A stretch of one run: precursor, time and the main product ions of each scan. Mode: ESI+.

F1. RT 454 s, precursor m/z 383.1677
peak_list <- data.frame(mzs = c(163.065, 169.047, 179.065, 179.104, 181.082, 197.079, 209.080, 211.084, 221.119, 235.129, 237.110, 253.100, 255.120, 267.120, 323.152, 381.189, 381.228),
  intensities = c(390, 452, 711, 547, 579, 419, 345, 329, 489, 518, 917, 835, 999, 399, 390, 773, 386))

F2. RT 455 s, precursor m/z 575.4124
peak_list <- data.frame(mzs = c(237.110, 255.119, 267.121, 295.154, 297.151, 305.133, 329.160, 572.446, 573.297, 573.387, 573.471, 575.412),
  intensities = c(25, 21, 23, 30, 17, 22, 20, 18, 18, 46, 28, 999))

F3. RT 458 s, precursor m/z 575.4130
peak_list <- data.frame(mzs = c(179.110, 193.083, 197.081, 267.121, 279.121, 295.151, 329.151, 355.161, 573.404, 573.503, 575.414),
  intensities = c(18, 24, 24, 19, 19, 30, 29, 19, 35, 22, 999))

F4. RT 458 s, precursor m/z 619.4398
peak_list <- data.frame(mzs = c(181.086, 193.085, 307.154, 311.147, 329.159, 337.162, 349.965, 393.968, 413.969, 415.971, 433.326, 457.983, 475.992, 477.989, 478.965, 540.009, 541.017, 558.006, 617.355, 617.428, 617.476, 619.440),
  intensities = c(25, 42, 22, 22, 24, 24, 31, 91, 24, 32, 23, 25, 50, 92, 22, 171, 23, 45, 30, 69, 174, 999))

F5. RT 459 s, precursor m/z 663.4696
peak_list <- data.frame(mzs = c(193.084, 237.112, 255.127, 321.125, 329.162, 495.268, 551.322, 661.322, 661.414, 661.473, 663.464),
  intensities = c(43, 57, 53, 44, 45, 59, 74, 52, 49, 70, 999))

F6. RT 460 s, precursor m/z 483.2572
peak_list <- data.frame(mzs = c(164.080, 179.066, 179.100, 181.080, 195.095, 209.075, 211.099, 221.112, 223.093, 225.110, 235.127, 237.112, 253.106, 253.142, 255.117, 277.138, 293.138, 321.169, 481.203, 481.240, 481.285, 483.254),
  intensities = c(386, 667, 436, 844, 454, 518, 372, 495, 477, 363, 795, 627, 472, 445, 363, 345, 468, 381, 372, 999, 509, 463))

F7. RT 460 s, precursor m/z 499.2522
peak_list <- data.frame(mzs = c(165.052, 181.083, 193.083, 195.099, 197.078, 209.076, 221.116, 223.090, 225.072, 235.129, 237.110, 251.127, 253.104, 255.121, 267.125, 293.140, 311.153, 497.239, 497.274),
  intensities = c(296, 753, 587, 279, 436, 430, 282, 225, 302, 279, 999, 465, 261, 489, 279, 261, 243, 323, 468))

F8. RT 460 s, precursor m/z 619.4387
peak_list <- data.frame(mzs = c(209.083, 237.109, 239.120, 251.129, 277.141, 295.155, 299.190, 413.975, 476.001, 477.989, 540.006, 554.449, 558.015, 617.408, 617.474, 619.439),
  intensities = c(27, 28, 26, 34, 26, 29, 28, 32, 64, 126, 220, 28, 70, 51, 96, 999))

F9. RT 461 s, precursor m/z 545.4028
peak_list <- data.frame(mzs = c(181.083, 197.078, 211.095, 237.112, 249.148, 251.087, 255.119, 263.165, 329.160, 543.391, 543.440, 545.402),
  intensities = c(37, 82, 30, 32, 44, 32, 27, 31, 31, 30, 42, 999))

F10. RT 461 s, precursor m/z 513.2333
peak_list <- data.frame(mzs = c(153.052, 163.148, 181.082, 197.075, 209.076, 226.117, 237.108, 247.243, 251.083, 253.098, 255.120, 265.103, 267.119, 269.134, 283.156, 289.275, 307.187, 323.146, 325.161, 331.317, 511.255),
  intensities = c(288, 396, 537, 469, 999, 261, 449, 453, 261, 372, 476, 406, 282, 265, 292, 466, 292, 295, 473, 795, 332))

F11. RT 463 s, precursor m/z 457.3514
peak_list <- data.frame(mzs = c(165.052, 169.045, 209.076, 211.094, 223.094, 237.111, 253.111, 255.113, 311.183, 325.163, 455.246, 457.350),
  intensities = c(31, 29, 29, 50, 40, 31, 46, 51, 40, 31, 44, 999))

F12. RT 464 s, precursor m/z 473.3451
peak_list <- data.frame(mzs = c(267.118, 269.143, 417.263, 471.200, 471.323, 471.361, 473.345),
  intensities = c(29, 28, 29, 34, 55, 58, 999))

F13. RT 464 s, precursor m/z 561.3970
peak_list <- data.frame(mzs = c(193.082, 207.100, 209.078, 253.140, 337.163, 413.341, 558.434, 559.285, 559.364, 559.418, 561.399),
  intensities = c(35, 34, 58, 39, 32, 62, 34, 47, 80, 69, 999))

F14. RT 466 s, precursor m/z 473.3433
peak_list <- data.frame(mzs = c(179.067, 209.075, 311.145, 471.328, 473.342),
  intensities = c(32, 53, 34, 116, 999))

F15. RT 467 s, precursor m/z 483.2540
peak_list <- data.frame(mzs = c(163.074, 179.068, 181.082, 193.085, 195.099, 197.079, 209.078, 221.114, 225.074, 235.096, 235.128, 237.109, 251.119, 253.103, 255.121, 293.173, 309.130, 351.172, 423.269, 481.243, 481.272, 483.258),
  intensities = c(428, 438, 315, 571, 551, 376, 520, 441, 304, 366, 390, 999, 304, 304, 267, 270, 469, 359, 267, 277, 493, 366))

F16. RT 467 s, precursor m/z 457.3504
peak_list <- data.frame(mzs = c(183.064, 197.078, 209.080, 221.111, 267.120, 457.349),
  intensities = c(33, 40, 38, 44, 50, 999))

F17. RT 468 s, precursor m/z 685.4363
peak_list <- data.frame(mzs = c(685.436),
  intensities = c(999))

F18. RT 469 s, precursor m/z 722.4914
peak_list <- data.frame(mzs = c(163.073, 181.085, 197.080, 235.133, 237.109, 279.161, 295.112, 337.125, 383.147, 419.279, 439.200, 495.269, 496.266, 551.327, 552.334, 553.339, 607.392, 608.391, 663.453, 664.460, 685.436, 686.439),
  intensities = c(16, 38, 21, 17, 29, 24, 15, 19, 23, 16, 32, 190, 55, 205, 134, 22, 169, 72, 142, 51, 999, 166))

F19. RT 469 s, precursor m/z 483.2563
peak_list <- data.frame(mzs = c(164.082, 165.056, 179.069, 179.106, 181.084, 193.082, 197.078, 221.113, 223.094, 235.135, 237.108, 238.108, 239.094, 251.125, 255.117, 267.121, 279.126, 293.135, 293.174, 295.156, 353.185, 481.260),
  intensities = c(272, 357, 410, 287, 999, 313, 659, 299, 577, 603, 729, 305, 428, 267, 328, 349, 246, 313, 331, 293, 275, 568))

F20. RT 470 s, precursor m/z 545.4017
peak_list <- data.frame(mzs = c(193.090, 209.082, 543.443, 545.403),
  intensities = c(29, 44, 33, 999))

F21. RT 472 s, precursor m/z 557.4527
peak_list <- data.frame(mzs = c(181.086, 195.096, 197.079, 223.094, 237.109, 238.115, 251.131, 255.119, 309.162, 329.160, 345.276, 346.281, 359.288, 555.456, 557.457),
  intensities = c(92, 56, 53, 52, 73, 97, 44, 46, 44, 40, 114, 65, 94, 50, 999))

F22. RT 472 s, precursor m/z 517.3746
peak_list <- data.frame(mzs = c(179.068, 181.083, 197.078, 207.096, 209.074, 235.128, 237.114, 251.123, 255.119, 349.197, 515.259, 515.363, 515.444, 517.372),
  intensities = c(41, 52, 30, 29, 29, 38, 34, 39, 34, 35, 31, 96, 55, 999))

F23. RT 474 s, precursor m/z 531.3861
peak_list <- data.frame(mzs = c(147.043, 197.082, 209.080, 237.109, 239.090, 303.194, 529.197, 529.273, 529.331, 529.390, 529.426, 531.387),
  intensities = c(16, 24, 15, 23, 20, 14, 17, 16, 19, 35, 35, 999))

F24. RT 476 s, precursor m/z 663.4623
peak_list <- data.frame(mzs = c(197.079, 209.079, 235.136, 251.118, 265.107, 321.134, 329.160, 365.154, 495.261, 551.315, 661.426, 661.538, 663.465),
  intensities = c(59, 55, 59, 53, 51, 52, 70, 49, 107, 46, 54, 52, 999))

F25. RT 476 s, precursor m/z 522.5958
peak_list <- data.frame(mzs = c(193.083, 207.100, 209.079, 223.093, 225.075, 235.094, 265.105, 267.119, 279.118, 279.155, 295.152, 321.130, 403.314, 520.368, 520.578, 522.598),
  intensities = c(34, 24, 28, 33, 26, 23, 34, 24, 22, 27, 31, 26, 23, 31, 29, 999))

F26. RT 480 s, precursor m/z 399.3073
peak_list <- data.frame(mzs = c(183.066, 197.079, 209.078, 255.123, 267.120, 271.117, 396.418, 397.424, 399.308),
  intensities = c(32, 50, 62, 34, 47, 32, 186, 208, 999))

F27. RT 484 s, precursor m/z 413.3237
peak_list <- data.frame(mzs = c(165.054, 179.069, 209.076, 223.095, 413.324),
  intensities = c(49, 55, 41, 68, 999))

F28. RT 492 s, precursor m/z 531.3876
peak_list <- data.frame(mzs = c(181.082, 197.076, 207.102, 329.164, 335.141, 369.189, 529.313, 529.372, 529.412, 531.387),
  intensities = c(24, 17, 21, 15, 15, 21, 16, 24, 31, 999))

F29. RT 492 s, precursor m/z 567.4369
peak_list <- data.frame(mzs = c(163.073, 179.073, 181.085, 183.067, 195.099, 197.077, 209.077, 211.093, 223.087, 229.117, 230.121, 235.128, 253.137, 265.136, 267.120, 277.182, 293.139, 325.161, 383.291, 564.643, 565.283, 567.436),
  intensities = c(56, 43, 64, 39, 62, 56, 96, 70, 42, 999, 78, 46, 50, 39, 49, 40, 42, 42, 107, 59, 57, 819))

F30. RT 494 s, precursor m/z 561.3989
peak_list <- data.frame(mzs = c(197.079, 235.130, 237.109, 323.153, 559.389, 559.472, 561.398),
  intensities = c(34, 44, 37, 28, 84, 317, 999))

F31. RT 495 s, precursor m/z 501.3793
peak_list <- data.frame(mzs = c(195.099, 223.097, 239.088, 309.168, 499.274, 499.381, 501.377),
  intensities = c(40, 28, 39, 40, 32, 35, 999))

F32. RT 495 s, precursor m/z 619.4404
peak_list <- data.frame(mzs = c(163.076, 177.086, 179.067, 181.085, 197.076, 307.156, 413.335, 477.990, 540.007, 558.018, 559.471, 617.422, 619.439),
  intensities = c(29, 27, 24, 43, 29, 26, 32, 46, 112, 30, 31, 55, 999))

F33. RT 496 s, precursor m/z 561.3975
peak_list <- data.frame(mzs = c(181.084, 193.082, 235.167, 347.291, 361.306, 517.418, 559.310, 559.376, 559.471, 561.397),
  intensities = c(30, 36, 29, 33, 27, 36, 45, 83, 626, 999))

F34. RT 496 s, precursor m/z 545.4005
peak_list <- data.frame(mzs = c(177.091, 179.100, 181.082, 545.402),
  intensities = c(40, 47, 51, 999))

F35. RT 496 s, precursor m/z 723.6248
peak_list <- data.frame(mzs = c(179.070, 197.080, 209.078, 307.156, 323.147, 359.166, 383.289, 385.306, 386.313, 495.268, 551.327, 607.396, 685.435, 686.442, 721.409, 721.511, 723.624),
  intensities = c(37, 60, 70, 41, 34, 38, 64, 697, 140, 33, 40, 53, 111, 38, 55, 333, 999))

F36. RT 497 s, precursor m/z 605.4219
peak_list <- data.frame(mzs = c(179.072, 195.100, 197.079, 307.159, 603.403, 605.424),
  intensities = c(42, 40, 37, 33, 114, 999))

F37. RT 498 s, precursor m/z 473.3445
peak_list <- data.frame(mzs = c(179.067, 195.099, 237.105, 255.124, 471.324, 473.345),
  intensities = c(29, 36, 29, 29, 76, 999))

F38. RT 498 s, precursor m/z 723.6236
peak_list <- data.frame(mzs = c(221.117, 251.119, 295.147, 377.263, 381.181, 383.292, 385.305, 386.309, 387.314, 551.329, 685.432, 721.395, 721.503, 723.625),
  intensities = c(24, 26, 30, 27, 23, 40, 478, 114, 27, 34, 103, 29, 135, 999))

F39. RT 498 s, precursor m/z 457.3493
peak_list <- data.frame(mzs = c(181.084, 195.097, 209.079, 223.094, 253.143, 255.123, 267.120, 313.166, 455.345, 457.349),
  intensities = c(63, 37, 40, 36, 39, 63, 43, 38, 68, 999))

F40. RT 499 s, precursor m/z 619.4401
peak_list <- data.frame(mzs = c(209.075, 307.150, 313.158, 331.952, 415.961, 477.985, 540.002, 559.379, 617.312, 617.398, 617.452, 619.440),
  intensities = c(38, 28, 39, 33, 37, 31, 95, 35, 29, 45, 43, 999))

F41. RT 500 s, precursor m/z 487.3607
peak_list <- data.frame(mzs = c(163.078, 181.082, 195.101, 237.108, 267.121, 296.160, 485.342, 485.383, 487.360),
  intensities = c(22, 20, 27, 28, 24, 22, 29, 23, 999))

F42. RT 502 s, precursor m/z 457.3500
peak_list <- data.frame(mzs = c(181.085, 195.096, 197.077, 209.076, 251.126, 325.160, 457.350),
  intensities = c(39, 68, 94, 39, 33, 38, 999))

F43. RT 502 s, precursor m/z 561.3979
peak_list <- data.frame(mzs = c(181.084, 193.085, 209.077, 235.131, 319.185, 333.233, 559.352, 559.430, 561.397),
  intensities = c(27, 33, 30, 28, 25, 30, 54, 105, 999))

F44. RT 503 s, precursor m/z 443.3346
peak_list <- data.frame(mzs = c(179.069, 181.084, 183.061, 195.097, 197.078, 237.110, 251.124, 255.121, 441.205, 443.335),
  intensities = c(19, 20, 18, 22, 49, 32, 26, 24, 21, 999))

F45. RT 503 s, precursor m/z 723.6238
peak_list <- data.frame(mzs = c(163.073, 166.060, 197.077, 237.112, 249.148, 307.153, 311.149, 383.291, 385.306, 386.309, 551.332, 685.436, 721.505, 723.627),
  intensities = c(25, 25, 40, 32, 26, 35, 24, 57, 458, 158, 43, 98, 184, 999))

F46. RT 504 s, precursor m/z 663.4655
peak_list <- data.frame(mzs = c(179.066, 181.085, 197.078, 253.108, 291.157, 311.141, 329.154, 660.539, 661.364, 661.448, 661.531, 663.465),
  intensities = c(46, 40, 55, 39, 67, 51, 45, 44, 69, 117, 42, 999))

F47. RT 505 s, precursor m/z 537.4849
peak_list <- data.frame(mzs = c(177.089, 179.065, 181.081, 193.081, 195.103, 197.078, 223.097, 235.097, 235.133, 237.110, 294.142, 295.151, 305.129, 309.169, 323.148, 335.185, 349.194, 477.302, 534.388, 535.281, 535.329, 537.486),
  intensities = c(50, 92, 54, 77, 58, 70, 63, 52, 63, 52, 52, 69, 60, 52, 52, 79, 58, 58, 54, 56, 86, 999))

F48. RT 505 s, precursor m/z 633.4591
peak_list <- data.frame(mzs = c(165.051, 181.084, 195.095, 223.095, 329.159, 630.504, 631.493, 631.535, 633.455),
  intensities = c(56, 45, 85, 60, 44, 38, 57, 43, 999))

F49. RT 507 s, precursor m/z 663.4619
peak_list <- data.frame(mzs = c(179.067, 181.084, 207.098, 323.152, 351.178, 365.204, 551.328, 660.532, 661.349, 661.449, 663.466),
  intensities = c(56, 45, 39, 55, 54, 48, 35, 48, 68, 96, 999))

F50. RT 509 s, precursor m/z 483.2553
peak_list <- data.frame(mzs = c(179.070, 181.082, 183.061, 195.099, 223.095, 235.127, 237.112, 295.152, 351.185, 381.190, 480.251, 481.267, 483.258),
  intensities = c(524, 502, 403, 663, 578, 999, 609, 864, 381, 385, 390, 856, 506))

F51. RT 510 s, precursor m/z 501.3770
peak_list <- data.frame(mzs = c(181.083, 195.102, 210.081, 235.132, 237.108, 293.132, 313.158, 499.281, 499.373, 501.377),
  intensities = c(43, 37, 28, 34, 65, 37, 32, 46, 40, 999))

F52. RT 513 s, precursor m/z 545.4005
peak_list <- data.frame(mzs = c(181.083, 237.109, 307.154, 543.343, 543.398, 543.436, 545.402),
  intensities = c(31, 27, 26, 34, 39, 59, 999))

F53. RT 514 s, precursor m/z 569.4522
peak_list <- data.frame(mzs = c(181.081, 193.085, 201.088, 207.091, 209.074, 211.095, 221.115, 223.091, 237.107, 251.125, 267.126, 279.119, 281.102, 281.138, 295.152, 323.117, 413.337, 414.345, 423.204, 567.321, 569.450),
  intensities = c(184, 63, 139, 74, 128, 123, 72, 53, 97, 65, 72, 58, 61, 90, 120, 77, 999, 381, 53, 72, 130))

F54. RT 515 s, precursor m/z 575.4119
peak_list <- data.frame(mzs = c(181.083, 195.098, 235.094, 253.140, 267.120, 573.406, 573.486, 575.413),
  intensities = c(20, 30, 18, 18, 27, 32, 126, 999))

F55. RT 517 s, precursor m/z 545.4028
peak_list <- data.frame(mzs = c(195.103, 237.112, 487.306, 545.402),
  intensities = c(35, 33, 33, 999))

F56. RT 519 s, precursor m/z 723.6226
peak_list <- data.frame(mzs = c(165.053, 181.080, 193.085, 195.096, 223.097, 237.110, 253.104, 295.152, 367.179, 383.291, 385.305, 386.305, 685.435, 686.435, 721.401, 721.508, 723.622),
  intensities = c(28, 33, 28, 34, 36, 55, 34, 40, 33, 99, 464, 114, 105, 47, 46, 197, 999))

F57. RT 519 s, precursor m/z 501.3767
peak_list <- data.frame(mzs = c(181.081, 197.079, 211.098, 237.109, 255.122, 499.361, 501.373),
  intensities = c(71, 97, 39, 46, 34, 64, 999))

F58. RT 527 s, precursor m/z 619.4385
peak_list <- data.frame(mzs = c(191.071, 193.086, 239.092, 363.179, 540.006, 617.406, 617.450, 617.495, 617.547, 619.440),
  intensities = c(24, 32, 22, 25, 49, 43, 36, 38, 29, 999))

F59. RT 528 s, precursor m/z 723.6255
peak_list <- data.frame(mzs = c(177.090, 179.069, 181.082, 207.099, 237.108, 381.193, 385.307, 386.311, 407.177, 409.176, 409.221, 425.215, 685.437, 686.433, 721.364, 721.431, 721.505, 723.624),
  intensities = c(95, 92, 48, 51, 71, 56, 470, 235, 48, 65, 48, 48, 103, 50, 71, 54, 336, 999))

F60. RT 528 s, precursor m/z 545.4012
peak_list <- data.frame(mzs = c(193.081, 195.097, 197.081, 207.098, 329.157, 543.332, 543.418, 545.403),
  intensities = c(25, 27, 26, 28, 27, 33, 30, 999))

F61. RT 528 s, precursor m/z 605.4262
peak_list <- data.frame(mzs = c(193.083, 275.161, 321.173, 355.256, 603.364, 603.412, 605.424),
  intensities = c(86, 39, 42, 83, 43, 149, 999))

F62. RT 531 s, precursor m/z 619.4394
peak_list <- data.frame(mzs = c(181.081, 211.091, 319.184, 329.161, 375.286, 540.006, 558.013, 617.287, 617.425, 617.473, 619.441),
  intensities = c(31, 35, 25, 53, 22, 53, 27, 23, 41, 29, 999))

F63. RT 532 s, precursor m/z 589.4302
peak_list <- data.frame(mzs = c(181.084, 209.079, 211.095, 237.106, 249.107, 253.141, 281.133, 587.375, 587.449, 587.486, 589.429),
  intensities = c(45, 40, 64, 68, 42, 42, 48, 39, 60, 74, 999))

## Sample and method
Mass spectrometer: maXis
Method: LC-MS/MS, maXis Q-ToF, positive mode
Material: synthetic acyl ester mixture with fatty acid C24:0
Run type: standard
Title: Synthetic mixtures of acyl esters
Keywords: acyl esters, lipid
Accession: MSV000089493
